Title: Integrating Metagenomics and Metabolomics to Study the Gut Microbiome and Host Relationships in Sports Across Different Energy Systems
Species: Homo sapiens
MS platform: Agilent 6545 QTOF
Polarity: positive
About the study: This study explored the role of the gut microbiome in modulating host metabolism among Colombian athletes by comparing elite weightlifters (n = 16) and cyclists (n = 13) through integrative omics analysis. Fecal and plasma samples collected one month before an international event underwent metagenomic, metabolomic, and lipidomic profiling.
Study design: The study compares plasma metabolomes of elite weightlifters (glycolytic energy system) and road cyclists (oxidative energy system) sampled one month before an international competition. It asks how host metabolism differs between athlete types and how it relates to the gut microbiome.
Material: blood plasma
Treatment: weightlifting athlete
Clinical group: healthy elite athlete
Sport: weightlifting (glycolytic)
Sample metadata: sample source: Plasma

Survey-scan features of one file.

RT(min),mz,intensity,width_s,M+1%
16.26,420.320,4.1e3,46,-
16.26,523.326,3.8e3,4,-
16.26,441.321,3.4e3,7,-
16.26,816.642,2.9e3,15,-
16.26,85.102,2.5e3,17,-
16.26,777.584,2.2e3,31,-
16.26,790.675,1.8e3,9,-
16.26,864.503,1.6e3,8,-
16.28,159.066,8.7e3,4,-
16.28,799.667,5.1e3,118,-
16.28,309.280,4.0e3,10,-
16.28,520.424,3.4e3,4,-
16.28,150.027,2.4e3,33,-
16.28,801.584,2.3e3,7,-
16.28,551.467,1.6e3,5,-
16.28,846.633,1.4e3,11,-
16.30,523.437,8.7e3,6,52
16.30,666.640,6.1e3,16,42
16.30,477.394,3.9e3,5,-
16.30,832.701,2.3e3,12,-
16.30,542.452,2.0e3,5,-
16.30,577.519,1.9e3,6,-
16.31,833.649,4.0e3,12,-
16.31,796.704,2.6e3,8,-
16.31,567.464,1.9e3,4,-
16.33,284.296,7.4e3,5,-
16.33,775.603,4.5e3,169,50
16.33,552.197,2.1e3,4,-
16.33,927.667,1.8e3,14,-
16.33,727.620,1.7e3,7,-
16.33,738.543,1.6e3,11,-
16.33,304.334,1.6e3,15,-
16.34,756.587,5.6e3,17,-
16.34,642.631,5.2e3,6,52
16.34,587.456,2.1e3,13,-
16.34,754.592,2.1e3,15,-
16.36,197.191,5.1e3,6,-
16.36,776.575,2.7e3,12,68
16.36,748.611,2.5e3,14,-
16.36,628.514,2.2e3,9,-
16.36,801.544,1.6e3,13,-
16.38,480.390,6.3e3,4,-
16.38,628.376,2.3e3,23,-
16.38,817.644,1.8e3,12,-
16.38,195.123,1.6e3,8,-
16.38,898.608,1.4e3,11,-
16.38,1054.296,1.3e3,6,-
16.39,850.251,4.1e3,12,83
16.39,1096.793,3.4e3,5,-
16.39,774.670,2.1e3,8,-
16.39,177.113,2.0e3,17,-
16.39,548.901,2.0e3,4,-
16.41,281.248,6.4e3,5,-
16.41,502.375,4.0e3,155,45
16.41,558.466,2.9e3,5,-
16.41,766.690,2.0e3,47,-
16.41,512.416,1.8e3,11,-
16.41,702.625,1.7e3,7,-
16.41,717.560,1.7e3,16,-
16.41,1015.770,1.7e3,13,-
16.41,834.741,1.6e3,8,-
16.43,742.614,4.4e3,8,-
16.43,527.389,2.7e3,5,-
16.43,69.070,2.2e3,23,-
16.43,910.516,2.0e3,23,-
16.43,912.992,1.8e3,8,-
16.43,749.559,1.7e3,15,-
16.43,922.470,1.4e3,6,-
16.44,436.364,5.8e3,5,-
16.44,773.625,5.6e3,84,-
16.44,1052.767,3.5e3,4,66
16.44,748.530,2.7e3,103,70
16.44,372.294,2.4e3,7,-
16.44,610.185,1.7e3,11,-
16.44,391.343,1.7e3,4,-
16.44,914.675,1.4e3,8,-
16.46,766.535,7.8e3,17,-
16.46,852.251,2.7e3,11,67
16.46,850.605,2.0e3,20,-
16.46,658.525,1.5e3,13,-
16.48,513.387,8.7e3,5,71
16.48,504.875,3.2e3,4,-
16.49,319.300,4.6e3,5,-
16.49,1008.741,3.9e3,4,-
16.49,80.940,1.9e3,8,-
16.49,1073.309,1.9e3,8,-
16.49,876.682,1.7e3,21,-
16.51,517.387,8.5e3,5,-
16.51,610.505,5.3e3,9,-
16.51,441.298,4.1e3,7,-
16.51,452.395,3.9e3,13,-
16.51,815.695,3.9e3,203,-
16.51,95.086,2.8e3,11,-
16.51,419.336,2.4e3,5,-
16.51,828.686,2.2e3,7,-
16.51,823.602,2.0e3,15,-
16.51,522.425,2.0e3,7,-
16.51,878.482,1.6e3,19,-
16.53,295.227,5.3e3,12,-
16.53,767.538,5.0e3,12,-
16.53,491.374,4.9e3,5,-
16.53,964.716,4.6e3,5,-
16.53,633.469,4.3e3,13,-
16.53,549.453,2.8e3,14,-
16.53,435.368,2.2e3,12,-
16.53,613.443,2.1e3,4,-
16.53,870.651,2.0e3,21,-
16.53,561.414,2.0e3,5,-
16.53,457.350,1.9e3,8,-
16.53,422.304,1.6e3,7,-
16.54,728.577,4.8e3,63,-
16.54,589.446,3.5e3,26,-
16.54,543.403,3.2e3,24,-
16.54,816.631,3.0e3,57,-
16.54,577.520,2.4e3,14,-
16.54,567.462,2.2e3,8,-
16.54,992.747,2.2e3,42,75
16.54,755.570,2.1e3,5,-
16.56,547.520,5.2e3,7,47
16.56,587.513,2.6e3,5,-
16.56,793.671,1.9e3,13,-
16.56,340.394,1.8e3,19,-
16.56,105.070,1.5e3,6,-
16.58,747.574,6.1e3,102,-
16.58,920.690,5.1e3,5,50
16.58,253.253,3.5e3,4,-
16.58,675.511,2.5e3,13,-
16.58,800.574,2.0e3,8,-
16.58,81.070,2.0e3,11,-
16.59,505.426,7.8e3,6,37
16.59,718.534,3.5e3,228,54
16.59,753.571,2.9e3,24,-
16.59,628.514,2.8e3,17,-
16.59,391.356,2.8e3,7,-
16.59,611.493,2.3e3,14,-
16.59,458.349,2.2e3,61,-
16.59,637.502,2.1e3,11,-
16.59,749.545,1.9e3,12,-
16.59,111.117,1.9e3,17,-
16.59,628.543,1.4e3,7,-
16.61,553.391,5.2e3,12,-
16.61,360.290,3.1e3,5,-
16.61,369.429,2.4e3,22,-
16.61,803.596,1.9e3,9,-
16.63,223.064,7.3e3,8,-
16.63,355.071,6.9e3,4,-
16.63,876.665,6.2e3,6,53
16.63,304.227,5.2e3,4,-
16.63,445.120,4.8e3,11,-
16.63,631.194,3.3e3,6,-
16.63,817.627,2.4e3,18,-
16.63,898.612,1.8e3,10,-
16.64,685.204,6.2e3,41,-
16.64,565.568,3.3e3,32,-
16.64,636.594,2.7e3,8,-
16.64,825.653,2.1e3,35,-
16.64,817.646,1.7e3,6,-
16.64,748.623,1.6e3,9,-
16.66,425.306,7.1e3,5,-
16.66,823.639,3.8e3,120,-
16.66,826.626,3.5e3,27,51
16.66,796.704,2.0e3,12,-
16.66,746.510,1.9e3,6,-
16.68,835.656,3.9e3,7,-
16.68,692.620,3.8e3,9,-
16.68,454.374,3.1e3,130,-
16.68,801.587,2.1e3,12,-
16.68,631.483,2.0e3,46,-
16.68,842.490,1.8e3,7,-
16.68,277.217,1.7e3,15,-
16.69,425.364,5.8e3,24,-
16.69,496.422,5.2e3,10,-
16.69,149.046,3.9e3,15,-
16.69,155.071,3.6e3,18,-
16.69,150.027,3.0e3,31,-
16.69,85.101,2.7e3,22,-
16.69,127.075,2.1e3,9,-
16.69,446.120,1.9e3,7,-
16.69,393.322,1.7e3,14,-
16.71,630.195,8.0e3,4,-
16.71,437.360,5.4e3,6,-
16.71,71.086,4.3e3,14,-
16.71,766.654,4.1e3,36,-
16.71,503.409,3.7e3,7,-
16.71,926.269,2.3e3,17,57
16.71,419.347,1.8e3,11,-
16.71,587.456,1.8e3,16,-
16.71,750.606,1.7e3,7,-
16.71,339.381,1.3e3,7,-
16.72,228.269,3.5e3,103,-
16.72,924.273,3.2e3,21,-
16.72,133.101,2.2e3,16,-
16.74,756.630,2.2e3,7,-
16.74,749.536,2.2e3,8,-
16.74,434.326,2.1e3,5,-
16.74,256.301,1.6e3,9,-
16.74,543.429,1.5e3,7,-
16.74,801.611,1.5e3,7,-
16.76,686.202,5.1e3,37,56
16.76,333.335,4.0e3,139,-
